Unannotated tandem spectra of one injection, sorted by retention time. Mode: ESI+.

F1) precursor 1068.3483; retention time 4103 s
280.998 39
295.090 37
331.026 37
369.121 52
370.212 29
388.050 33
389.003 45
389.941 83
424.085 30
425.023 58
450.044 70
451.058 51
620.645 73
1009.910 37
1010.769 31
1013.683 28
1051.199 100
1052.131 61

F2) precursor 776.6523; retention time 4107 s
184.067 100
185.152 13
409.424 11
441.359 9
491.195 8
493.388 9
519.901 8
523.107 11
524.120 10
569.622 10
629.442 16
652.810 10
678.546 14
688.536 14
732.659 8
733.643 37
758.616 32
759.737 14

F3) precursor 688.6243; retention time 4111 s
387.303 100
670.742 8
671.554 4

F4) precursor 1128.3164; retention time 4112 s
355.245 37
370.121 46
430.172 45
490.333 51
746.792 44
846.699 41
854.736 40
873.962 37
900.425 40
906.134 36
910.637 42
945.884 40
1001.224 38
1047.482 54
1069.687 36
1072.933 100
1085.187 37
1094.081 48

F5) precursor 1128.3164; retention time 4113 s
281.132 26
355.074 72
439.459 29
503.270 40
714.947 26
834.520 25
1040.287 26
1068.070 69
1068.797 100
1072.944 44
1084.958 47
1085.953 26
1087.218 22
1095.760 25
1101.657 21
1110.263 90
1111.076 39
1119.987 24

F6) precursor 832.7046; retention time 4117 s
184.090 100
185.075 30
533.513 17
535.576 8
547.512 26
559.637 6
561.511 49
575.541 9
577.554 9
580.570 6
649.610 6
691.669 7
705.448 16
706.571 82
800.560 6
814.586 12
815.712 26
817.128 7

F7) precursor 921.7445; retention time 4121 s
331.076 7
339.265 8
575.649 68
576.593 100
600.405 7
621.474 7
622.703 15
623.477 7
650.563 15
728.901 10
730.526 9
738.706 26
739.538 17
861.754 13
862.738 51
865.962 11
903.562 13
904.652 60

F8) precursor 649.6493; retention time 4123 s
141.054 20
155.101 29
169.110 27
183.147 25
197.130 36
211.163 28
225.212 30
239.265 52
253.279 35
267.259 22
281.354 23
297.262 53
337.329 49
375.414 76
393.395 100
593.459 12
631.716 28
632.694 13

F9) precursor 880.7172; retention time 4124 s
183.974 100
184.865 2
574.661 2
590.502 2
592.410 3
594.708 3
635.575 2
751.171 2
820.763 13
821.686 90
822.815 2
824.157 3
825.805 2
837.730 10
862.734 5

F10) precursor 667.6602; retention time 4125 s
243.271 5
271.301 2
300.357 2
345.257 2
353.437 3
451.367 3
543.882 2
586.904 5
605.714 2
624.136 3
632.159 3
638.961 3
645.712 4
649.131 9
649.843 8
650.632 2
653.147 3
667.656 100

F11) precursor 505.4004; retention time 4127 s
167.092 8
225.150 14
253.058 100
339.325 14
348.284 18
393.137 13
407.478 13
417.216 45
421.465 31
439.289 11
445.130 30
447.437 15
477.254 39
487.342 69
488.194 12
490.416 34
491.527 16
498.272 12

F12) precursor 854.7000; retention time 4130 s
183.966 100
504.429 4
588.465 5
614.537 2
794.821 7
795.706 35
836.023 2
836.962 3
837.761 3

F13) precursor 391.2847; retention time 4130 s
113.153 28
148.975 85
166.951 17
261.094 24
279.120 100
345.373 2
355.328 2
373.344 10
374.250 4

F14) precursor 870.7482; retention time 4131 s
183.934 62
461.191 34
464.404 32
503.224 63
545.333 41
613.796 29
724.725 38
746.612 100
755.895 30
786.288 39
811.616 30
828.332 40
840.399 32
841.863 35
845.293 39
852.880 54
853.558 89
861.327 31

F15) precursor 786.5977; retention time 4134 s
184.095 100
447.296 17
489.295 22
490.383 20
503.217 32
533.308 26
534.394 97
600.371 19
698.887 14
707.205 32
712.638 21
727.542 14
728.644 17
742.359 24
744.504 15
754.908 16
756.679 16
768.489 52

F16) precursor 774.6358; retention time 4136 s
184.000 89
491.286 8
496.427 14
510.319 10
517.475 29
518.527 81
524.589 8
532.480 8
545.543 49
546.583 100
559.616 9
573.484 32
574.551 37
716.922 7
718.885 6
731.724 7
756.897 8
757.530 7

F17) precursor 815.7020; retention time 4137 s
184.043 100
310.235 14
321.268 16
479.494 25
547.406 19
551.700 16
558.381 20
601.434 15
630.563 13
692.753 25
711.580 17
728.388 19
734.355 19
757.451 22
785.590 32
797.032 20
797.949 51
805.446 14

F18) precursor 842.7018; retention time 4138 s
183.993 100
184.878 9
392.188 14
462.418 10
464.459 16
682.773 8
719.815 14
728.755 8
733.738 9
740.380 12
779.331 7
782.834 12
783.799 36
784.842 18
787.490 18
799.637 12
824.359 11
825.027 32

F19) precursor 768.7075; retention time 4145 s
146.982 14
184.073 100
273.718 2
311.850 3
391.960 3
408.196 3
495.441 11
523.470 10
563.539 12
585.526 7
680.860 3
709.516 17

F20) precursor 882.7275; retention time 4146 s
184.007 41
504.474 8
574.471 6
626.627 7
638.763 9
699.766 6
739.680 6
740.692 6
788.368 6
822.533 23
823.706 100
824.618 7
826.793 9
848.359 6
864.002 22
864.872 47
873.310 9
874.195 6

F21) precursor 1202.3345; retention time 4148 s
325.177 30
522.596 24
530.186 21
532.231 22
699.956 24
768.620 22
834.826 24
892.865 22
951.592 36
1148.062 29
1152.463 21
1158.966 26
1159.637 23
1170.516 22
1175.065 28
1176.642 23
1181.638 21
1185.440 100

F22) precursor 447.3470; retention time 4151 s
141.108 60
149.096 4
289.147 100
307.221 27
429.413 4

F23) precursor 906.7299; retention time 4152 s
183.957 87
255.179 7
283.204 69
311.301 64
429.128 10
520.453 5
592.554 5
624.721 13
720.911 4
723.904 12
845.869 5
846.747 22
847.661 100
849.719 6
850.647 5
887.946 15
888.770 19
889.664 7

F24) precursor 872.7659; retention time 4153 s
184.127 60
228.108 42
315.307 44
463.350 43
464.409 44
575.958 50
587.584 71
588.452 63
589.317 54
600.664 38
615.460 43
687.623 38
813.758 38
838.884 39
852.530 45
853.914 100
854.897 71
855.617 93

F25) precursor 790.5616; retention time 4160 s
184.033 25
185.133 17
444.284 16
478.668 18
504.146 31
534.774 36
535.520 18
562.487 25
605.747 48
644.607 19
666.521 59
692.578 33
732.240 28
746.885 19
754.725 30
772.792 100
780.690 25
781.508 17

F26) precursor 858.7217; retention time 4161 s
184.000 100
185.012 20
186.111 7
595.445 2
601.676 3
602.641 3
717.594 4
799.632 3
840.115 4
840.968 6
841.777 3

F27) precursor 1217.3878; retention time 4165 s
281.059 47
295.089 67
369.194 97
371.234 32
580.479 43
613.387 37
665.251 25
794.810 35
915.717 31
925.041 23
979.520 29
1008.832 33
1162.257 84
1163.128 89
1176.213 27
1177.215 32
1200.407 100
1201.375 25

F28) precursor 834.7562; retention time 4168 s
387.364 4
440.238 3
535.851 3
549.627 5
550.541 3
581.437 7
663.552 4
688.553 4
703.042 3
709.759 6
719.119 3
747.570 6
774.727 3
775.566 5
791.429 5
816.580 3
817.773 13
834.750 100

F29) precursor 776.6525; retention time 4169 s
184.058 100
382.271 18
456.306 14
492.705 25
508.580 23
512.714 34
522.455 18
524.301 25
538.649 22
722.964 30
731.151 21
750.029 43
758.605 30
759.526 39
761.742 20
764.163 23
766.359 15
771.648 28

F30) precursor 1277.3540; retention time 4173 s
281.113 60
282.117 37
325.171 31
341.026 26
429.135 67
431.216 33
503.396 35
504.228 31
603.698 32
645.171 36
675.931 33
864.615 32
919.249 45
975.370 30
1038.957 28
1234.596 44
1259.859 40
1260.745 100

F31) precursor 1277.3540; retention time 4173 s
265.092 15
281.033 21
325.040 16
355.058 19
503.168 16
504.238 54
870.413 19
941.486 28
993.476 33
1217.933 37
1230.420 31
1232.444 21
1234.395 25
1239.499 32
1246.096 27
1259.324 100
1260.316 31
1261.339 31

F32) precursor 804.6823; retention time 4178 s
184.024 100
185.097 10
381.866 10
520.351 16
539.088 10
552.294 14
566.766 10
621.728 20
659.654 12
684.592 8
701.597 9
709.854 9
747.755 15
761.535 15
776.121 11
777.856 13
786.649 21
787.636 31

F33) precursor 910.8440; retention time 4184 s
563.599 23
565.630 13
577.617 32
589.666 11
591.533 18
611.675 29
637.584 26
651.704 19
817.507 10
825.764 14
847.660 18
850.659 30
851.786 28
852.864 18
854.843 14
875.887 100
892.970 33
893.805 71

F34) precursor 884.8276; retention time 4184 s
184.189 59
272.155 21
283.713 24
478.552 19
620.608 54
646.446 35
745.177 21
760.634 29
795.740 25
820.451 23
825.688 43
846.201 22
864.176 76
865.976 53
867.009 100
867.886 38
868.797 25
882.776 72

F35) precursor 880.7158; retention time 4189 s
184.030 15
390.108 3
575.672 7
597.609 28
598.578 15
604.525 3
614.564 4
625.687 13
626.516 14
677.611 3
726.811 3
757.653 4
778.806 7
820.546 25
821.683 100
834.026 5
862.608 8
864.138 4

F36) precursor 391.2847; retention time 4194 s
148.980 72
167.109 18
261.202 19
279.250 100
331.127 3
333.292 4
349.192 2
373.418 12
375.045 2

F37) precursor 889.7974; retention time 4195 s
261.271 2
490.353 2
506.352 2
590.433 3
593.792 2
619.247 2
633.581 7
640.770 2
661.665 4
706.702 2
772.461 2
829.632 3
830.609 4
860.500 3
871.498 7
872.670 2
874.351 2
889.798 100

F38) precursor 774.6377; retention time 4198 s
184.011 100
184.974 4
185.995 2
591.691 3
592.660 2
606.769 3
684.780 2
731.522 6
756.860 10

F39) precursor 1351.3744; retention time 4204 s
340.950 37
355.108 52
356.170 78
429.169 75
430.049 38
504.354 29
505.326 33
578.631 56
743.545 29
830.871 30
878.647 43
1070.572 31
1169.682 38
1295.335 29
1300.643 58
1304.094 54
1334.319 100
1335.266 57

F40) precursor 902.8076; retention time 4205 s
577.647 2
579.500 3
599.497 4
601.602 20
602.568 68
603.552 100
604.617 26
605.613 27
621.663 2
630.641 3
647.563 4
843.690 48
844.746 2
867.884 10
884.875 12
885.821 81
886.794 2

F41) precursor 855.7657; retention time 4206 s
184.016 100
185.043 10
571.622 14
572.571 30
573.536 30
574.630 7
576.576 9
590.616 6
597.476 17
598.549 30
599.609 49
600.494 29
601.550 28
615.445 6
627.582 20
795.768 9
796.861 7
837.999 11

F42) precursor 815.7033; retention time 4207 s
184.060 25
285.336 5
341.296 7
503.428 13
531.477 11
533.591 6
545.532 13
547.514 9
559.527 13
560.359 4
565.637 5
573.561 9
588.612 6
627.799 5
755.851 6
797.808 22
799.050 13
799.680 100

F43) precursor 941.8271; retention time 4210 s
124.999 5
151.835 3
156.906 3
169.209 4
184.073 100
185.076 12
207.965 4
208.963 3
213.949 4
306.055 4
389.746 3
400.999 5
414.111 4
459.998 3
481.367 3
488.122 4
526.286 3
743.537 4

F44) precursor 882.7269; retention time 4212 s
184.031 100
504.402 11
536.581 7
577.736 8
597.609 13
598.593 45
599.595 67
600.685 38
601.525 34
624.616 13
625.566 41
626.736 18
627.559 11
823.094 11
823.743 24
863.915 7
864.974 18
865.879 9

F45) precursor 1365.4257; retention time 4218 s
673.591 21
720.400 16
779.689 19
827.521 19
1085.786 18
1125.784 33
1170.713 35
1173.040 34
1263.235 26
1280.049 18
1301.221 28
1306.332 68
1310.851 19
1312.541 19
1316.899 17
1338.940 18
1347.767 60
1348.453 100

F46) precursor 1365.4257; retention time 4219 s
369.060 38
727.791 44
880.782 30
907.435 37
1048.937 55
1050.621 63
1109.374 32
1215.653 31
1273.994 40
1278.950 38
1280.177 38
1304.297 57
1307.792 29
1315.563 42
1329.071 29
1347.084 100
1347.755 42
1348.661 41

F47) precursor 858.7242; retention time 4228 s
183.953 100
185.025 24
185.980 4
564.476 3
576.501 3
593.474 5
600.584 7
601.840 8
648.666 7
675.715 5
716.688 4
776.728 5
796.629 6
798.565 6
816.223 4
822.832 5
839.972 5
840.979 10

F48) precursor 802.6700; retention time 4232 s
184.002 100
298.089 4
480.207 3
504.249 4
531.720 6
545.600 12
546.549 3
573.691 5
619.781 3
687.948 4
698.329 12
720.887 3
742.145 4
744.974 3
759.726 9
760.711 3
778.254 5
784.602 22

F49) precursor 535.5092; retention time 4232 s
123.108 8
135.166 7
137.062 15
151.165 8
155.184 14
163.211 9
225.243 18
261.295 9
269.264 13
281.329 44
295.284 9
307.343 40
461.525 17
475.452 29
489.173 7
499.679 15
517.459 100
518.447 41

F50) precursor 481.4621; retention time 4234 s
127.133 19
155.128 25
169.145 52
183.164 21
225.221 100
241.232 37
253.284 15
263.310 60
281.290 57
291.292 16
407.436 16
422.113 49
425.221 14
435.287 15
446.441 17
463.173 56
465.389 20
473.380 17

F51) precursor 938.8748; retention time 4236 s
311.289 2
313.298 2
577.520 2
591.687 18
593.736 4
639.600 2
651.581 2
655.683 3
665.702 3
683.530 2
853.793 6
878.800 6
879.899 2
903.943 10
920.823 11
921.911 16
930.599 2
938.877 100

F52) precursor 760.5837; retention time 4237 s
184.048 31
276.993 15
335.333 20
349.002 12
508.255 18
509.662 14
520.764 15
522.518 27
569.373 19
587.660 11
631.789 11
648.215 11
675.931 14
678.846 12
700.642 35
716.900 12
742.318 100
743.212 16

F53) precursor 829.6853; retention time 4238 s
183.985 16
523.606 3
545.536 9
551.551 11
573.514 100
579.645 2
601.667 7
811.817 4

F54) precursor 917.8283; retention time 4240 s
283.341 32
421.434 18
534.652 15
609.844 20
630.766 21
633.616 100
634.415 45
635.770 18
639.449 21
645.694 22
646.458 16
661.592 61
733.666 20
746.096 20
760.794 22
882.099 15
899.338 27
900.480 46

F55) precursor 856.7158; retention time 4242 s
184.011 100
185.092 12
553.665 2
572.556 3
573.629 11
574.609 16
575.627 16
577.521 2
578.550 5
579.616 4
592.600 3
599.599 14
600.542 43
601.631 27
827.811 4
839.969 3
840.830 3

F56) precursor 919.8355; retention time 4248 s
573.553 10
577.521 100
589.650 11
603.614 53
605.579 15
637.509 10
666.812 10
678.715 13
735.680 21
737.719 26
783.153 10
859.662 41
861.690 22
875.772 11
877.446 18
884.985 20
901.678 74
902.989 17

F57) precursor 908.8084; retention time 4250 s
95.085 4
109.101 3
184.073 100
185.077 11
186.077 3
265.253 4
274.124 2
335.932 2
339.004 2
358.251 2
578.496 3
603.529 20
604.537 38
606.549 2
625.517 24
626.519 44

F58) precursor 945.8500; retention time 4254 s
490.308 15
574.600 30
581.436 25
613.664 36
636.609 17
663.560 34
664.785 23
689.636 17
719.563 19
885.670 54
886.521 32
887.355 19
902.602 18
904.070 17
909.928 27
927.294 100
928.259 35
929.032 28

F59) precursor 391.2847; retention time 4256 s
113.137 23
148.919 73
167.052 15
260.979 16
279.181 100
331.106 3
355.231 4
363.089 2
373.343 9

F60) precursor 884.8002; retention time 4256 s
184.075 12
535.625 16
537.582 9
538.591 25
539.605 22
598.590 4
599.578 7
600.582 10
601.614 9
602.664 4
610.633 5
611.567 5
625.605 8
626.547 9
627.591 24
628.597 10
866.872 18
867.901 100

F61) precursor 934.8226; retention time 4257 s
109.101 5
120.924 4
181.207 4
184.073 64
185.076 6
265.252 7
283.262 54
311.294 100
346.910 4
396.469 5
624.498 7
626.521 6
630.554 19
651.529 15
652.535 19
653.547 5
781.648 5
896.368 4

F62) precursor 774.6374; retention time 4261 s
184.081 99
347.345 16
518.513 10
519.917 20
522.503 12
558.557 14
574.793 10
576.545 17
597.352 9
603.621 9
731.266 26
738.897 12
739.671 12
746.347 19
747.073 14
748.345 10
756.746 100
759.077 32

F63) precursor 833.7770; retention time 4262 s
125.000 6
184.073 100
185.077 27
186.077 19

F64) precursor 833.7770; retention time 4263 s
184.075 100
552.231 36
575.630 29
581.375 70
643.414 34
648.548 27
710.862 27
717.962 25
719.643 27
740.346 25
772.647 37
775.229 27
776.734 27
788.449 26
802.818 32
813.341 25
815.700 35
818.129 31

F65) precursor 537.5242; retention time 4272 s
127.086 8
155.125 17
169.212 11
183.183 6
225.186 43
239.192 15
253.252 5
263.311 26
281.253 100
282.206 22
290.307 4
297.337 28
309.380 17
477.424 12
504.130 16
519.356 34
520.179 65
521.139 4

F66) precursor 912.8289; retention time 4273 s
535.515 2
563.644 7
564.591 13
565.638 15
590.630 2
612.722 3
613.730 6
627.662 3
628.718 3
639.521 3
652.686 4
656.265 3
828.844 2
852.680 15
853.967 4
894.025 4
894.933 18
895.814 100

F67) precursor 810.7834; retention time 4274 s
184.059 10
509.684 14
511.713 6
523.615 24
536.689 10
537.556 100
538.555 8
539.663 9
551.574 49
564.616 6
565.523 31
627.703 5
630.977 6
648.635 5
750.528 5
751.648 22
792.417 13
793.639 95

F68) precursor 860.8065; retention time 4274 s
136.089 2
158.968 2
184.073 100
185.078 15
186.078 11
236.134 2
346.162 2
418.112 3

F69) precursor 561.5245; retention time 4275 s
121.109 8
123.072 7
125.139 5
135.103 11
137.134 9
149.141 9
151.144 7
163.170 12
165.184 6
177.141 11
191.243 6
205.227 7
219.240 12
289.261 58
295.273 14
307.298 100
543.481 21
544.395 5

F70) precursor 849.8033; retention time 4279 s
184.034 12
335.245 16
426.472 13
549.677 17
563.683 36
566.146 39
569.362 21
578.766 29
696.310 16
703.523 28
737.981 62
750.610 21
757.968 27
790.642 100
791.610 52
811.821 40
818.812 28
831.618 25

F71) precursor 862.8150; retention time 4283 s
552.679 24
563.644 55
564.620 12
565.556 9
577.507 35
578.523 45
579.548 14
580.621 29
588.530 20
589.569 31
591.554 10
603.658 9
605.672 21
606.577 60
844.890 21
845.775 100
853.766 13
862.815 75

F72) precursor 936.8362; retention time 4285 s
563.643 4
589.657 16
603.540 3
625.598 52
626.560 34
627.477 6
631.697 6
632.627 4
637.638 4
649.620 4
650.691 11
651.674 11
653.576 100
654.652 52
655.603 10
678.640 4
919.188 7
919.851 44

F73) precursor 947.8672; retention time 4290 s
579.702 22
605.577 38
649.622 21
663.527 45
664.568 93
666.610 36
667.680 44
683.771 23
725.909 24
871.880 42
887.949 37
902.901 25
911.157 30
924.548 28
929.811 100
930.795 75
931.663 56
934.523 25

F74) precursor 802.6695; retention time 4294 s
183.985 100
744.790 2
784.787 10

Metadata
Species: Homo sapiens
Acquired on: LTQ Orbitrap Velos
Sample: extract: MPLEx chloroform/methanol, organic phase (lipids); material: cultured lung cells, lipid extract; treatment: mock infection; method: lipidomics LC-MS/MS, positive mode, C18 column, LTQ Orbitrap Velos; strain: Calu-3; time: 0 h
Title: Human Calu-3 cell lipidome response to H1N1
